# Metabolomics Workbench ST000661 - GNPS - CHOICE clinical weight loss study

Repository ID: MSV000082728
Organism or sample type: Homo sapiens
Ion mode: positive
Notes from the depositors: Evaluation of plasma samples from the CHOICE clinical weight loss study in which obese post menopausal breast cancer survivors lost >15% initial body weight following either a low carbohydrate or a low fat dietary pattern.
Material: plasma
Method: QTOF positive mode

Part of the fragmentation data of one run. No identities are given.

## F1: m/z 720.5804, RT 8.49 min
m/z  Relative
720.5707  100
579.5372  27
369.3502  11
404.3196  7
432.3532  7
184.0692  7
718.2690  6
492.3706  4

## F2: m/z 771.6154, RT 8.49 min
m/z  Relative
771.6150  100
185.0750  3

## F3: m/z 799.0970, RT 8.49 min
m/z  Relative
411.0471  100
217.0173  52
605.0770  33
587.0575  21
799.1060  16
605.0460  8
781.0803  8
393.0352  5
604.0372  3
411.1061  2
780.9529  1

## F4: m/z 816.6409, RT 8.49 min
m/z  Relative
195.0356  100
816.6443  71
184.0734  47
185.0763  9
116.9682  7
798.7084  5
654.6652  4
604.6034  3
631.5730  3
495.3973  1
134.9753  1
152.9915  1
758.5595  1
757.5245  1

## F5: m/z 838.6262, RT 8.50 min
m/z  Relative
644.5941  100
838.6224  56
217.0177  8
779.6053  6
655.6222  3
761.5073  2
184.0725  1
778.5600  1
773.5316  1
835.9475  1

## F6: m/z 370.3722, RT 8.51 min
m/z  Relative
149.1311  100
161.1348  40
288.2770  36
206.1999  34
123.1208  23
328.0882  19
116.9708  17
257.2260  17
150.1342  6
105.0712  5

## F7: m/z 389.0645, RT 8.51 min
m/z  Relative
195.0359  100
116.9685  38
371.0551  18
389.0626  5
134.9786  4
152.9896  2
329.0053  1
369.8900  1
159.0121  1

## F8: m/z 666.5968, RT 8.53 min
m/z  Relative
631.5689  100
648.6348  32
339.2904  14
367.3205  9
666.5891  8

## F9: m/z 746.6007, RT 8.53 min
m/z  Relative
746.5964  100
282.2765  51
432.3459  17
432.3641  15
184.0756  9
430.3377  9
490.3454  8
431.0804  8
450.3560  6
686.2974  5
330.2739  3

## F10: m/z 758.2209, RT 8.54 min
m/z  Relative
758.2202  100
281.0508  17
503.1076  13
429.0880  9
341.0177  8
415.0365  6
355.0698  5
221.0844  3
147.0664  2
207.0321  2
326.9669  1
299.0609  1
266.9966  1
295.1039  1
475.0043  1
755.8384  1
359.0258  1
369.1242  1

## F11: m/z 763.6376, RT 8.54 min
m/z  Relative
184.0737  100
59.0663  30
703.5678  25
341.0230  23
185.0752  21
508.1034  13
284.0557  13
433.0933  12
415.0435  12
346.0167  11
343.0057  10
180.0026  10
281.0526  10
266.9944  9
179.0038  8
433.2835  7
147.0629  6
221.1001  6
345.0125  4

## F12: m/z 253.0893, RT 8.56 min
m/z  Relative
195.0358  100
116.9686  77
59.0638  38
134.9785  6
253.0876  6
114.9547  4
88.9390  4
152.9901  2
134.9873  1

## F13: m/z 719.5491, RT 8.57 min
m/z  Relative
719.5534  100
701.5522  26
283.3040  20
282.2780  16
701.5349  15
184.0707  14
370.3422  11
283.2779  3

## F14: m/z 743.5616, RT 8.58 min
m/z  Relative
743.5573  100
577.4248  8
551.4461  8
537.4023  7
599.4323  6
613.4510  6
183.0702  5
551.4078  5
573.4341  4
559.4113  4
537.3770  4
591.4374  3
184.0727  2
221.0667  2
613.4708  1
577.4016  1
283.2826  1
231.0973  1
205.0898  1

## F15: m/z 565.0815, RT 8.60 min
m/z  Relative
371.0541  100
195.0361  32
329.0068  17
565.0872  9
310.9973  9
116.9676  4
268.9485  4
353.0439  2
295.0055  2
159.0135  2
184.8557  2
252.9606  2
353.0650  1
161.0312  1

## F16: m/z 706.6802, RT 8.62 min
m/z  Relative
706.6808  100
689.5699  12
333.2797  12
59.0642  9
671.5609  9
339.2887  7
630.6291  5
407.3185  3
184.0696  3
409.3316  3
684.6190  2
385.3440  2
435.3479  2
313.2719  2
411.3492  1
629.5609  1
339.3257  1
580.3593  1
385.3732  1
311.2562  1
671.5922  1
276.2704  1
547.4796  1
684.6461  1

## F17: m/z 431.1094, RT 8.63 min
m/z  Relative
237.0831  100
195.0363  77
116.9689  23
431.1149  9
134.9793  5
152.9903  4
195.8168  1

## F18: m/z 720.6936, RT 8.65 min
m/z  Relative
579.5268  100
720.6948  95
59.0667  16
184.0771  7
191.0515  4

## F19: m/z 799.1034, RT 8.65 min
m/z  Relative
411.0464  100
217.0175  50
605.0731  30
587.0574  17
799.1034  11
781.0744  9
393.0341  2
604.0214  2
605.1160  2
409.7499  2
587.0275  1
429.0243  1

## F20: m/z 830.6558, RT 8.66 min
m/z  Relative
195.0357  100
184.0731  28
116.9685  5
618.6166  4
771.4860  2
647.5031  2
770.5782  2
723.3405  2
636.6152  1
134.9813  1
185.0734  1

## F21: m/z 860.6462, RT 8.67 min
m/z  Relative
860.6558  100
385.2724  38
195.0369  13
800.4418  12
476.3867  10
719.6215  9
825.7172  5
184.0664  4
842.6605  3
843.4990  3
800.5814  2
782.5518  2
378.4136  2
851.5067  2
795.5345  2
756.5712  2
743.4598  2
690.6431  1
601.5209  1
842.6204  1
601.4950  1

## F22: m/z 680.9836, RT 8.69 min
m/z  Relative
486.9511  100
680.9916  62
450.9773  61
621.0353  61
626.9930  53
195.0384  49
603.0334  10
427.0074  9
381.3379  6
324.9086  6
348.8788  4
59.0633  3
116.9716  2

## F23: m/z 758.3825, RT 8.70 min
m/z  Relative
758.3781  100
184.0734  14
281.0504  4
429.0941  2
503.1166  1
341.0271  1

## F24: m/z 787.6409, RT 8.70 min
m/z  Relative
184.0730  100
185.0770  10
339.2868  6
340.2885  4
448.3526  3
580.5508  2
785.1571  2
59.0645  2

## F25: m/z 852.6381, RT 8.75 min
m/z  Relative
658.6091  100
217.0194  7
184.0717  5
793.6183  3
703.5776  3
817.6596  3
658.5282  3
669.6089  2
792.6180  2
598.5090  2
792.5453  2
669.6252  2
658.6654  2
834.5622  2
541.4298  2
623.4977  1
621.5074  1
793.6426  1
657.6515  1

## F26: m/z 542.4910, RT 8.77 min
m/z  Relative
507.3412  100
165.0903  98
507.3279  76
225.0032  64
542.4979  62
542.4869  57
222.9924  14
114.1284  14
215.0024  5

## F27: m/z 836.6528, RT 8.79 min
m/z  Relative
836.6484  100
642.6191  21
361.2735  9
476.3882  7
184.0734  5
217.0191  4
695.6338  4
777.6031  4
653.5974  3
642.6596  3
653.6308  2
793.6021  2
695.6509  2
651.5244  2
777.5811  2
716.4594  1
818.6454  1
484.2822  1
378.4197  1
203.1781  1
269.2384  1

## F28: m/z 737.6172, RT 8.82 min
m/z  Relative
737.6130  100
702.5743  20
432.2819  7
579.5419  5
59.0657  4
431.2807  3
419.3300  3
720.5764  2
178.9981  2
696.3506  2
579.5198  2
461.3458  1
684.5628  1
180.0035  1

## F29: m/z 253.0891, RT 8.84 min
m/z  Relative
195.0366  100
116.9687  76
59.0643  37
253.0908  11
134.9803  6
152.9894  3
88.9375  3
114.9505  2
92.9315  1

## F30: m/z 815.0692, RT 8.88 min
m/z  Relative
603.0285  100
621.0393  84
797.0568  69
427.0116  51
815.0651  31
445.0240  6
184.0728  5
324.9112  5
232.9835  4
797.1158  3
621.1121  2
342.9183  2
411.0535  2
560.9917  2
217.0243  2
672.6303  1
366.9578  1
185.0805  1
